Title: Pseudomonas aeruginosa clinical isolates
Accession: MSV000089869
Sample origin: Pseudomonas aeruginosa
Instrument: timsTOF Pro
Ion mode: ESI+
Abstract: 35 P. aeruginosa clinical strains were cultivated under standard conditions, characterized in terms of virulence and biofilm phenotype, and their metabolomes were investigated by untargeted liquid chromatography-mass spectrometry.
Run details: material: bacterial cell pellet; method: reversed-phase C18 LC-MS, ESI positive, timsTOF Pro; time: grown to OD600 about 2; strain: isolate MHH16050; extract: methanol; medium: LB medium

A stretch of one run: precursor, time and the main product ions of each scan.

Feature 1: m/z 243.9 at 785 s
strong (>30%): 243.9
medium (5-30%): 130.2 159.1 172.0
weak (<5%): 120.3 144.1 145.1 158.1 160.1 173.0

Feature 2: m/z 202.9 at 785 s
strong (>30%): 184.9
medium (5-30%): 77.6 89.5 103.4 106.4 117.3 130.2 167.0 185.9 202.9
weak (<5%): 66.7 129.2 129.2 129.9 130.2 156.1 157.1 162.9 185.4 202.9

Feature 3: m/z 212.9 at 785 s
strong (>30%): 169.0 197.9 212.9
medium (5-30%): 93.5 114.4 139.2 143.2 144.2 155.1 167.0 169.5 170.0 195.9 198.9
weak (<5%): 212.9

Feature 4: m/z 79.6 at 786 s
strong (>30%): 64.7 79.6
medium (5-30%): 61.7 61.8 62.8
weak (<5%): 47.8 49.8 66.2

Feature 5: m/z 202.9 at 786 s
strong (>30%): 184.9
medium (5-30%): 57.8 82.6 85.5 105.4 128.2 129.2 129.2 130.2 137.1 138.2 156.1 159.1 167.0 185.9 202.9
weak (<5%): 52.8 77.6 92.5 103.4 117.3 154.1 158.1

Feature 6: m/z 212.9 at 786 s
strong (>30%): 169.0 170.0 212.9
medium (5-30%): 115.3 125.3 128.2 145.2 171.0 197.9 198.9
weak (<5%): 68.4 70.7 153.0

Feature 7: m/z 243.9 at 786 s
strong (>30%): 243.9
medium (5-30%): 130.2 159.1 172.0
weak (<5%): 120.3 144.1 145.1 158.1 160.1 173.0

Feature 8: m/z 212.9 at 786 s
strong (>30%): 169.0 170.0 212.9
medium (5-30%): 93.5 105.4 112.4 117.3 131.2 141.2 142.1 144.2 145.2 153.0 155.1 194.9 197.9 212.9
weak (<5%): 155.6

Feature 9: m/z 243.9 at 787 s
strong (>30%): 243.9
medium (5-30%): 130.2 159.1 172.0
weak (<5%): 68.7 120.3 144.1 145.1 158.1 160.1 173.0

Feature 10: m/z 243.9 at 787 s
strong (>30%): 243.9
medium (5-30%): 130.2 159.1 172.0
weak (<5%): 68.7 120.3 144.1 145.1 158.1 160.1 173.0

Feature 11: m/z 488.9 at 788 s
strong (>30%): 243.9
medium (5-30%): 159.1 160.1 172.0 244.9
weak (<5%): 173.0

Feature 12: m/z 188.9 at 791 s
strong (>30%): 171.0 188.9
medium (5-30%): 69.7 72.7 89.5 91.5 92.5 97.5 102.4 114.3 115.3 117.3 118.3 129.2 130.2 131.2 146.1 154.1 155.1 168.0 169.0
weak (<5%): 116.3 117.3 143.2 144.2 170.0 172.0 189.0

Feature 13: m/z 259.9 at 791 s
strong (>30%): 259.9
medium (5-30%): 57.8 130.2 158.1 159.1 162.0 172.0 185.9
weak (<5%): 51.8 85.5 86.6 89.5 95.5 101.4 102.4 116.3 120.3 137.0 144.1 145.1 146.1 147.1 148.0 160.0 186.9 187.9 227.9 244.4

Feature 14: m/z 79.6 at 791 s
strong (>30%): 47.8 49.8 64.7 79.6
medium (5-30%): 53.8 61.2 61.7 61.8 62.8 63.7 79.6
weak (<5%): 65.3

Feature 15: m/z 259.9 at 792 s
strong (>30%): 259.9
medium (5-30%): 130.2 158.1 159.1 162.0 172.0 186.0
weak (<5%): 57.8 89.5 103.4 116.3 118.3 120.3 137.0 144.1 145.1 146.1 147.1 159.0 160.1 173.0 174.0 175.0 183.9 187.0 199.9 213.9 218.9

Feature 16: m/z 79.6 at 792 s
strong (>30%): 64.7 79.6
medium (5-30%): 46.8 49.8 60.7 61.8 62.7 63.7 65.7 69.7 79.6
weak (<5%): 47.8

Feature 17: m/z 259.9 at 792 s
strong (>30%): 259.9
medium (5-30%): 130.2 158.1 159.1 162.0
weak (<5%): 57.8 115.3 116.3 120.3 144.1 145.1 146.1 160.1 163.0 172.0 175.0 183.9 184.9 186.0 199.9 213.9

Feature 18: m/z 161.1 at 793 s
strong (>30%): 105.4 146.1 161.1
medium (5-30%): 77.6 91.5 107.4 115.3 117.3 121.3 127.2 130.2 131.2 131.2 133.2 134.2 143.2 147.1 155.1
weak (<5%): 79.6 106.4 144.1 144.2 144.2 145.1 150.5 156.1 161.0

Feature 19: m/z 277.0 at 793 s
strong (>30%): 57.8 234.9 276.9
medium (5-30%): 70.7 91.5 95.5 101.5 105.4 106.4 109.3 116.3 121.3 127.2 130.2 141.2 159.1 159.1 169.0 171.0 173.9 177.0 179.0 205.7 216.7 216.9 220.9 236.7 276.9

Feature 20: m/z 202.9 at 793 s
strong (>30%): 161.1 184.9
medium (5-30%): 77.6 82.6 91.5 103.4 105.4 105.4 105.4 121.3 128.2 130.2 133.2 145.1 146.1 147.1 155.1 156.1 158.1 162.1 175.0 176.0 185.9 202.9 202.9
weak (<5%): 91.5 115.3 132.2

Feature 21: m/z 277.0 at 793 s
strong (>30%): 57.8 234.9
medium (5-30%): 55.8 91.5 121.3 123.3 128.2 129.2 131.2 132.2 142.2 147.1 149.1 155.1 159.1 159.1 160.9 169.0 179.0 180.8 183.0 208.8 214.8 216.9 220.9 235.9 248.8 276.9

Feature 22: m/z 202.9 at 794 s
strong (>30%): 161.1 184.9
medium (5-30%): 52.8 77.6 82.6 91.5 105.4 105.4 115.3 116.3 117.3 121.3 130.2 131.2 131.2 133.2 143.2 145.1 146.1 147.1 155.1 159.1 162.1 175.0 183.9 185.0 185.9 202.9

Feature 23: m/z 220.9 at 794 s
strong (>30%): 161.1
medium (5-30%): 46.9 77.6 91.5 95.5 105.4 116.3 117.3 121.3 128.2 128.7 129.2 131.2 132.2 133.2 145.1 146.1 148.2 162.1 163.0 175.0 201.9 220.9
weak (<5%): 105.4 116.3 137.2 147.1 155.1

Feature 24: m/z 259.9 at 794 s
strong (>30%): 259.9
medium (5-30%): 130.2 158.1 159.1 162.0 172.0 186.0
weak (<5%): 57.8 116.3 120.3 131.2 143.2 144.1 146.1 147.1 160.1 163.0 170.0 175.0 183.9 187.0

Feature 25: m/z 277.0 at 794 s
strong (>30%): 57.8 234.9 276.9
medium (5-30%): 55.8 58.8 70.7 83.6 87.5 119.3 120.3 120.3 129.2 131.2 141.2 147.2 151.1 159.1 159.1 160.1 165.1 173.0 175.0 177.0 179.0 204.9 220.9 221.9 235.9

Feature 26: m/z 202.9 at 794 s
strong (>30%): 131.2 161.1 184.9
medium (5-30%): 51.8 65.7 91.5 93.5 103.4 105.4 115.3 117.3 121.3 128.2 129.1 130.2 131.2 132.2 133.2 133.2 141.2 145.1 146.1 155.1 160.1 162.1 184.9 185.9 202.9

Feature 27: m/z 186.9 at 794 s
strong (>30%): 115.3 118.3 186.9
medium (5-30%): 51.8 63.7 65.7 68.7 76.6 77.6 91.5 92.5 116.3 117.3 117.3 120.3 130.2 132.2 143.2 144.2 145.1 146.1 154.1 155.1 169.0 170.0 171.0 172.0 184.9

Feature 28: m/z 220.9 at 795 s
strong (>30%): 117.3 161.1
medium (5-30%): 69.7 77.6 79.6 91.5 105.4 106.4 107.4 115.3 118.3 121.2 122.3 131.2 132.2 133.2 134.2 144.1 145.1 146.1 147.1 150.1 162.1 175.0 178.0 179.0 192.0 220.9

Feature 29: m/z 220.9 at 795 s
strong (>30%): 161.1
medium (5-30%): 77.6 95.5 115.3 128.2 131.2 145.1 146.1 162.1 179.0
weak (<5%): 78.6 91.5 92.5 98.9 102.4 103.4 105.4 120.3 121.2 133.2 133.2 146.1 207.8

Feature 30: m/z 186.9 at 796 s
strong (>30%): 118.3 143.2 144.2 171.0 186.9
medium (5-30%): 51.8 57.7 61.8 65.7 68.7 77.6 91.5 92.5 105.4 115.3 116.3 117.3 120.3 130.2 131.2 142.2 143.1 144.1 146.1 154.1 169.0 170.0 184.9

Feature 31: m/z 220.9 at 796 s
strong (>30%): 161.1
medium (5-30%): 55.8 78.6 91.5 105.4 121.3 129.2 131.2 132.2 137.2 145.1 146.1 147.2 162.1 220.9
weak (<5%): 57.7 89.5 118.3 127.2 128.2 147.1 160.1 162.1 165.0 170.7 175.0 192.9 203.9

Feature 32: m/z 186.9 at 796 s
strong (>30%): 118.3 171.0 186.9
medium (5-30%): 57.7 61.8 65.7 68.7 77.6 89.5 92.5 104.4 115.3 116.3 117.3 119.3 129.1 129.2 130.2 131.2 143.2 144.1 144.2 145.1 146.1 154.1 161.0 169.0
weak (<5%): 127.0

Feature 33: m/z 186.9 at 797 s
strong (>30%): 118.3 171.0 186.9
medium (5-30%): 50.8 63.7 65.7 68.7 76.6 77.6 89.5 90.5 91.5 92.5 105.4 115.3 116.3 130.2 132.2 139.1 142.2 143.2 144.1 146.1 155.1 161.0 169.0 170.0 184.9

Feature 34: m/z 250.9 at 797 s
strong (>30%): 250.9
medium (5-30%): 98.4 98.4 118.3 121.3 136.2 191.9 192.7 192.9 204.7 206.7 206.9 208.7 208.9 220.8 250.8

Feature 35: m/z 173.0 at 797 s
strong (>30%): 173.0
medium (5-30%): 56.8 70.7 77.6 99.4 117.3 118.3 132.2
weak (<5%): 63.7 78.6 84.4 86.6 95.5 97.5 102.4 103.4 106.4 114.2 144.1 154.1 165.0 173.0

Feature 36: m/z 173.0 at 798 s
strong (>30%): 173.0
medium (5-30%): 81.6 91.5 105.4 109.4 118.3 144.1
weak (<5%): 57.8 63.7 68.7 89.5 96.5 105.4 106.4 114.3 117.3 117.3 129.1 143.2 173.0

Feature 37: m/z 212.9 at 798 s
strong (>30%): 169.0 170.0 212.9
medium (5-30%): 67.7 70.7 71.7 84.6 87.5 115.4 128.2 140.1 144.1 157.0 168.3 169.4 173.0 197.9
weak (<5%): 199.3

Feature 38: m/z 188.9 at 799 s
strong (>30%): 171.0 189.0
medium (5-30%): 91.5 107.4 115.3 118.3 169.0
weak (<5%): 57.7 77.6 80.5 91.5 101.5 104.4 104.4 116.3 116.3 117.3 117.3 129.2 132.1 143.2 144.1 144.2 146.1 154.1 170.0 172.0 176.0

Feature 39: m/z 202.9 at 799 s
strong (>30%): 184.9
medium (5-30%): 61.7 69.7 77.6 90.5 91.5 115.3 117.3 117.3 118.3 128.2 128.2 130.2 130.2 131.2 133.2 140.1 145.0 156.1 159.1 160.1 161.1 162.1 167.0 175.8 183.9 185.9 202.9

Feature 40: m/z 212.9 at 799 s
strong (>30%): 169.0 170.0 212.9
medium (5-30%): 83.5 85.5 104.4 107.4 143.0 144.2 151.5 155.1 170.1 172.7 197.9

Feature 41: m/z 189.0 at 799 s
strong (>30%): 171.0 189.0
medium (5-30%): 89.5 91.5 104.4 117.3 118.3 143.2 169.0
weak (<5%): 54.8 69.7 71.6 74.6 85.5 90.5 103.4 115.3 120.3 128.2 129.2 132.1 144.2 146.1 158.0 168.0 170.0 171.0 172.0

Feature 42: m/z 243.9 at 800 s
strong (>30%): 159.1 172.0 243.9
medium (5-30%): 68.7 120.3 130.2 144.1 144.2 145.1 146.1 158.1
weak (<5%): 92.5 104.4 106.4 120.3 131.2 145.2 156.9 158.0 158.3 173.0 185.8 210.8

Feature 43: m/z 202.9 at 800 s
strong (>30%): 184.9 202.9
medium (5-30%): 65.7 77.6 91.5 96.5 104.4 105.4 105.4 118.3 130.2 130.2 145.1 146.1 161.1 183.9 184.0 185.9
weak (<5%): 130.2 162.9

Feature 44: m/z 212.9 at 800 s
strong (>30%): 169.0 170.0 212.9
medium (5-30%): 75.5 85.5 87.6 101.4 128.2 130.2 142.2 144.1 145.2 153.1 156.1 166.0 171.0 197.9 212.9
weak (<5%): 155.1

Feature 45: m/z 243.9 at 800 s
strong (>30%): 243.9
medium (5-30%): 120.3 120.3 130.2 131.2 159.1 172.0
weak (<5%): 63.7 68.7 79.6 84.6 90.5 92.5 93.5 121.3 131.2 131.2 158.1 170.0 174.9 185.0 185.9 191.9 199.9 200.9 225.8 225.9 226.8

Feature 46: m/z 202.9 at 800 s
strong (>30%): 184.9 202.9
medium (5-30%): 77.6 78.6 89.5 91.5 95.5 102.4 103.4 115.3 116.3 118.3 129.2 130.2 131.1 145.1 155.1 157.0 158.1 161.1 163.9 183.9 185.9
weak (<5%): 82.6 85.5 103.4 182.9

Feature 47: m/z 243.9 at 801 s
strong (>30%): 243.9
medium (5-30%): 68.7 70.7 120.3 130.2 159.1 160.0 172.0
weak (<5%): 57.8 81.5 84.6 93.5 128.2 131.2 144.1 144.1 145.1 154.1 162.0 174.0 176.9 190.3 225.8 225.8 243.7 243.7 244.0

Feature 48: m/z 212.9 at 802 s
strong (>30%): 170.0 171.0 197.9
medium (5-30%): 51.8 57.8 70.7 75.6 77.6 83.6 83.6 86.6 88.5 92.5 99.4 106.4 115.3 116.3 122.7 128.1 130.2 144.2 165.0 168.0 169.0 172.0 177.0 184.9
weak (<5%): 154.1

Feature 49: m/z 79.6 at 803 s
strong (>30%): 64.7 79.6
medium (5-30%): 47.8 61.8 62.8 63.7

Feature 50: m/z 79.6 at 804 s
strong (>30%): 64.7 79.6
medium (5-30%): 47.8 61.7 61.8 62.8 63.7
weak (<5%): 61.2 70.7

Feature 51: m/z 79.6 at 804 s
strong (>30%): 64.7 79.6
medium (5-30%): 49.8 61.8 62.8 63.7
weak (<5%): 77.6
